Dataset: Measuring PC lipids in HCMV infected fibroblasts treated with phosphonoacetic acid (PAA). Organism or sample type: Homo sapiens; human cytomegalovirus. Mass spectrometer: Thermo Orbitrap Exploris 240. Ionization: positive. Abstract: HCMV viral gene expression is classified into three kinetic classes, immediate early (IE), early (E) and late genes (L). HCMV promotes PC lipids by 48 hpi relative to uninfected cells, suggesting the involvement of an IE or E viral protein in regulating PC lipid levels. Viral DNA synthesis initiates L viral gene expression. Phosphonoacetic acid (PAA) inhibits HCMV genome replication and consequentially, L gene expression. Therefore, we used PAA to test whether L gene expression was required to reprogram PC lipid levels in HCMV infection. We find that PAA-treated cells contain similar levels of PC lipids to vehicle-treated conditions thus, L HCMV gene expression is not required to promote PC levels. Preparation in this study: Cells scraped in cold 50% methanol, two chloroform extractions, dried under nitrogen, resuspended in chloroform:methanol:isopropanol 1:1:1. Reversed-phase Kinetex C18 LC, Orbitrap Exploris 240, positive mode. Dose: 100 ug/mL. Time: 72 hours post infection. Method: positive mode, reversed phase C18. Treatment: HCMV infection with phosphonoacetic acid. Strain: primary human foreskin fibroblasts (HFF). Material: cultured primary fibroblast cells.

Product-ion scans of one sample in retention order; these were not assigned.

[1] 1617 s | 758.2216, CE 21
faint, below 10%: 98.9123 107.8713 184.0735 221.0845 225.0428 239.0948 341.0184 344.9776 503.1090 595.6019 | moderate, 10-40%: 149.0447 281.0511 299.0612 355.0689 359.0273 415.0371 429.0882 | intense, above 40% of base peak: 758.2220

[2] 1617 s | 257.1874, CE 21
faint, below 10%: 256.2635 257.1880 | intense, above 40% of base peak: 257.2667

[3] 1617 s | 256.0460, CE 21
intense, above 40% of base peak: 88.0757 203.0853 256.0458

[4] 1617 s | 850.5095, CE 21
faint, below 10%: 349.0529 430.7838 519.8839 566.2212 609.2316 632.5574 | moderate, 10-40%: 443.1706 499.2317 591.2233 | intense, above 40% of base peak: 850.5098

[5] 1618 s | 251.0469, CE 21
faint, below 10%: 81.0590 98.9839 169.0400 196.1342 223.0753 | intense, above 40% of base peak: 251.0467

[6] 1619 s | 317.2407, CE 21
moderate, 10-40%: 52.9883 247.3060 | intense, above 40% of base peak: 102.1276

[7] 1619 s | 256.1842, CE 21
faint, below 10%: 256.0463 256.1845 | intense, above 40% of base peak: 256.2632

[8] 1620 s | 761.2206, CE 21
faint, below 10%: 83.9696 87.8887 116.9333 299.0617 417.0320 431.3537 754.9663 | intense, above 40% of base peak: 184.0737 761.2191

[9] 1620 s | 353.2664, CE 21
faint, below 10%: 59.0542 80.9479 95.8902 158.9642 192.9823 226.0745 287.9329 | intense, above 40% of base peak: 353.2666

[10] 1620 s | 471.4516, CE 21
moderate, 10-40%: 62.0705 105.1370 419.5068 | intense, above 40% of base peak: 88.1120

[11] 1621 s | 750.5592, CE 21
faint, below 10%: 95.9871 221.7798 714.9937 | intense, above 40% of base peak: 88.1121 750.5567

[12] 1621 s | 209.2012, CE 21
faint, below 10%: 149.0233 167.0336 | intense, above 40% of base peak: 209.2011

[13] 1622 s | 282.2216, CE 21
faint, below 10%: 53.9680 152.9876 247.2403 265.2524 | intense, above 40% of base peak: 282.2216

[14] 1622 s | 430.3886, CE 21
faint, below 10%: 63.0738 82.0188 83.0902 87.9738 93.0058 102.0987 215.9505 255.2462 257.8958 277.0467 306.7810 311.1819 | moderate, 10-40%: 60.0808 311.2944 430.3885 | intense, above 40% of base peak: 158.9641

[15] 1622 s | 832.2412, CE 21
faint, below 10%: 99.9598 149.0454 359.0297 429.0887 | moderate, 10-40%: 239.0944 281.0519 299.0617 415.0372 | intense, above 40% of base peak: 355.0699 832.2408

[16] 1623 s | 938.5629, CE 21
moderate, 10-40%: 112.0794 266.9284 380.0477 611.9821 655.2408 921.5355 | intense, above 40% of base peak: 237.1120 293.1750 938.5621

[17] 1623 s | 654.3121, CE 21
intense, above 40% of base peak: 75.2778 86.6174 104.0553 110.2058 113.2898 124.8531 243.9095

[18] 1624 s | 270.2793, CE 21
faint, below 10%: 54.8933 64.9774 82.9647 90.1123 121.9299 209.0793 | intense, above 40% of base peak: 270.2789

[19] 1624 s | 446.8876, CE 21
moderate, 10-40%: 87.0289 98.0298 156.1460 174.9378 353.2632 | intense, above 40% of base peak: 203.0851

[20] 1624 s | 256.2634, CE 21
faint, below 10%: 88.0757 | intense, above 40% of base peak: 256.2633

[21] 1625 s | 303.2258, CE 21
moderate, 10-40%: 129.9348 | intense, above 40% of base peak: 102.1276

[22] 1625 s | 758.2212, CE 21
faint, below 10%: 149.0450 167.0554 221.0845 225.0429 239.0950 341.0186 344.9778 663.2126 710.5255 | moderate, 10-40%: 184.0735 281.0516 299.0619 355.0698 359.0287 415.0374 429.0868 503.1065 | intense, above 40% of base peak: 758.2222

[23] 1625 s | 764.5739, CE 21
faint, below 10%: 85.8649 158.9641 170.8743 325.6749 671.3266 738.2374 739.0924 | intense, above 40% of base peak: 102.1276 764.5754

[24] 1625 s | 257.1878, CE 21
faint, below 10%: 256.2634 257.0483 257.1879 | intense, above 40% of base peak: 257.2667

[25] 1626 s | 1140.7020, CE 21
intense, above 40% of base peak: 138.9324 149.8152 206.8651 214.2669 369.0120 387.2122 729.8592 805.3819

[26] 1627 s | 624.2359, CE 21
moderate, 10-40%: 88.1122 134.8686 158.9642 193.9696 221.0841 295.1044 521.0030 597.9390 | intense, above 40% of base peak: 203.0853 624.2360

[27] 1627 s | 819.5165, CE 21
intense, above 40% of base peak: 96.9920 114.1242 135.9261 159.9658 195.2378 243.2425 305.0732 554.4225 696.6614 705.3726

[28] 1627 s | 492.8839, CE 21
faint, below 10%: 85.1013 103.1310 | intense, above 40% of base peak: 102.1277

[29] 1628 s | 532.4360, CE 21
intense, above 40% of base peak: 56.9686 61.0523 64.0696 127.8995 128.0066 142.1227 197.1750 203.0709 248.1059 269.0431 289.3261

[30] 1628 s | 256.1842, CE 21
faint, below 10%: 88.0757 194.0092 | intense, above 40% of base peak: 256.1842

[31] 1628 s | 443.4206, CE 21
faint, below 10%: 92.8870 115.8375 212.2304 240.8732 298.1798 305.2040 335.7827 376.0115 | moderate, 10-40%: 158.9642 338.3417 443.4189 | intense, above 40% of base peak: 60.0808 384.3484

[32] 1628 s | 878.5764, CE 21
faint, below 10%: 137.8289 198.1367 556.4796 728.7338 | moderate, 10-40%: 563.2263 581.2363 583.3617 619.2881 637.2997 675.3553 731.4113 749.4289 | intense, above 40% of base peak: 415.1748 471.2384 527.3023 878.5776

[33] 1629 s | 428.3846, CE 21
moderate, 10-40%: 53.0379 262.2598 388.8498 412.7316 | intense, above 40% of base peak: 203.0851 359.0297

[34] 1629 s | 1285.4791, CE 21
intense, above 40% of base peak: 183.8352 528.5525 691.8371 862.2823 875.4798 910.3333

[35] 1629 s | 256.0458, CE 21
intense, above 40% of base peak: 194.0093 256.0459

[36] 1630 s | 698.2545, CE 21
moderate, 10-40%: 90.0308 101.0624 210.9066 221.0847 225.0433 228.7696 232.8043 424.4604 439.2868 441.1396 533.7609 596.7512 | intense, above 40% of base peak: 239.0945 295.1038 369.1212 698.2537

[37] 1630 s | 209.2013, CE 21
faint, below 10%: 127.1232 149.0232 167.0338 | intense, above 40% of base peak: 209.2010

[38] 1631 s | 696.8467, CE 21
moderate, 10-40%: 83.0943 183.7797 283.2192 288.9211 410.0233 625.0213 671.9232 689.4053 | intense, above 40% of base peak: 158.9642 203.0853 413.2659 560.8692 696.8428

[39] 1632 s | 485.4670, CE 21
moderate, 10-40%: 113.9558 158.8457 169.1441 213.8035 245.2883 317.0725 356.1031 | intense, above 40% of base peak: 102.1277

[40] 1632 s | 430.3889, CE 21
faint, below 10%: 98.9841 100.9011 202.0898 280.3214 302.1194 360.0298 | moderate, 10-40%: 60.0808 64.9775 311.2949 430.3890 | intense, above 40% of base peak: 158.9640

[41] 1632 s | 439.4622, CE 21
intense, above 40% of base peak: 66.9741 82.9987 213.0517 383.1408 403.2906

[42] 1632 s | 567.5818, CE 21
moderate, 10-40%: 158.9643 359.8551 455.7208 521.7386 567.5796 | intense, above 40% of base peak: 284.2950

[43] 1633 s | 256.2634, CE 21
faint, below 10%: 194.0092 | intense, above 40% of base peak: 256.2633

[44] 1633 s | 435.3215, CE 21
intense, above 40% of base peak: 147.9067 295.6886 356.3231 435.3253

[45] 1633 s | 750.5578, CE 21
faint, below 10%: 267.9787 | moderate, 10-40%: 85.0767 142.1172 332.7520 368.7108 388.9790 413.2662 462.3552 518.6919 | intense, above 40% of base peak: 88.1119 750.5577

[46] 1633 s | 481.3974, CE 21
intense, above 40% of base peak: 88.1122 203.7963 266.9190 301.7700

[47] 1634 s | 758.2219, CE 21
faint, below 10%: 142.0721 149.0449 167.0552 184.0733 221.0847 225.0436 239.0949 295.1021 341.0181 344.9772 | moderate, 10-40%: 281.0507 299.0614 355.0701 359.0278 415.0379 429.0885 503.1066 | intense, above 40% of base peak: 758.2211

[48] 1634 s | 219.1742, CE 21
faint, below 10%: 70.9647 89.9425 114.1528 177.0909 183.8396 | intense, above 40% of base peak: 219.1743

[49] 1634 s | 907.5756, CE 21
faint, below 10%: 219.1747 355.0705 384.8253 390.3417 429.0865 430.0926 499.2337 500.2350 564.2299 591.2210 592.2263 704.3492 | moderate, 10-40%: 443.1704 444.1735 556.2973 609.2328 610.2368 | intense, above 40% of base peak: 907.5760

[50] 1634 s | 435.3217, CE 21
intense, above 40% of base peak: 55.0219 74.0965 149.0232 161.1923 164.9209 168.0129 297.1560 391.2823

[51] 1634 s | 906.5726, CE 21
faint, below 10%: 149.0598 219.1747 295.1165 355.0704 429.0887 555.4815 611.3555 614.8475 647.2891 665.2935 703.3459 | moderate, 10-40%: 499.2339 555.2943 563.2276 591.2234 609.2321 | intense, above 40% of base peak: 443.1697 906.5724

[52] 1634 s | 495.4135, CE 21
moderate, 10-40%: 103.1311 103.8571 146.1636 416.6790 422.0084 | intense, above 40% of base peak: 102.1278 203.0852

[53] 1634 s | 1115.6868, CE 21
moderate, 10-40%: 129.0004 293.1745 303.8837 637.9113 956.7529 | intense, above 40% of base peak: 237.1126 610.7300 1115.6799

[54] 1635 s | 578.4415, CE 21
intense, above 40% of base peak: 107.9669 119.0564 234.8073 261.7785 342.3486 346.6565 419.2134 472.8315

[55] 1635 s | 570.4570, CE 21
moderate, 10-40%: 86.0538 89.0597 336.0838 390.9323 444.4616 | intense, above 40% of base peak: 133.0858 570.4568

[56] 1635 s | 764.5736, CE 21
faint, below 10%: 121.9970 179.8797 310.2212 396.2337 447.1282 527.5366 668.9344 | moderate, 10-40%: 158.9645 | intense, above 40% of base peak: 102.1277 764.5745

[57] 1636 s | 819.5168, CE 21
intense, above 40% of base peak: 99.0659 102.1278 119.0843 203.8388 367.2057 449.7810 482.7872 516.2306

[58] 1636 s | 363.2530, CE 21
faint, below 10%: 140.9769 149.0027 150.0668 169.0994 326.7358 | moderate, 10-40%: 226.9515 | intense, above 40% of base peak: 149.0233 158.9640

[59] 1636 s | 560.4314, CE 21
moderate, 10-40%: 64.9775 72.9058 82.0792 164.8386 170.1537 216.2385 260.0869 271.7148 286.0704 | intense, above 40% of base peak: 158.9641

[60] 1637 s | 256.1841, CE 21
faint, below 10%: 88.0757 194.0094 | intense, above 40% of base peak: 256.1842

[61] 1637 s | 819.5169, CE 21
intense, above 40% of base peak: 97.8963 174.7852 218.0532 223.9415 411.8140 413.2658

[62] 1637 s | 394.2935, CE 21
moderate, 10-40%: 67.9262 98.1136 113.1132 168.0370 209.1163 277.2766 337.9638 339.7826 349.7546 | intense, above 40% of base peak: 149.0233 150.0267 151.0275 152.0313

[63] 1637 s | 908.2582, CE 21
moderate, 10-40%: 138.9496 217.0141 265.2375 355.0719 409.2419 428.3873 443.1696 538.3674 556.3017 557.3001 557.6154 610.2377 660.0077 | intense, above 40% of base peak: 444.1730 908.2592

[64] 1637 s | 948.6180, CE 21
moderate, 10-40%: 224.2710 254.9615 380.7845 494.6854 | intense, above 40% of base peak: 948.6189

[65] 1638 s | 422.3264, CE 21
moderate, 10-40%: 60.0807 65.9427 96.0054 130.1375 166.8370 172.1981 228.8318 244.2096 266.7600 326.1988 338.6530 346.0645 353.2780 | intense, above 40% of base peak: 71.0856 149.0233 167.0340 391.2835

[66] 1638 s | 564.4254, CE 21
intense, above 40% of base peak: 87.8736 133.9377 149.9783 205.7866 357.1882 394.1934

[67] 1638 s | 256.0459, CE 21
intense, above 40% of base peak: 194.0092 256.0460

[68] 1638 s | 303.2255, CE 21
moderate, 10-40%: 103.0159 257.2334 | intense, above 40% of base peak: 102.1278

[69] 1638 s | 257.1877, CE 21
faint, below 10%: 61.0501 165.1859 184.0554 195.0123 | intense, above 40% of base peak: 257.1876

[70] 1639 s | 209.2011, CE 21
faint, below 10%: 167.0340 | moderate, 10-40%: 149.0233 | intense, above 40% of base peak: 209.2010

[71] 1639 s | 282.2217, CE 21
faint, below 10%: 83.0855 85.0426 92.9597 116.0606 119.0571 139.1026 148.9795 176.0165 203.0863 | intense, above 40% of base peak: 282.2215

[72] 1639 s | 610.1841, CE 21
faint, below 10%: 80.0969 88.0720 577.8346 | moderate, 10-40%: 221.0841 299.0636 413.2650 | intense, above 40% of base peak: 355.0702 610.1837

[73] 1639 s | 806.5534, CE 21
faint, below 10%: 109.1030 116.1304 145.0034 252.1674 439.8396 626.0346 758.3189 | moderate, 10-40%: 401.2881 415.2406 520.2650 806.5641 | intense, above 40% of base peak: 413.2676 414.2696 415.2717 416.2764

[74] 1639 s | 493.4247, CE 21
faint, below 10%: 85.1013 | moderate, 10-40%: 103.1311 | intense, above 40% of base peak: 102.1277
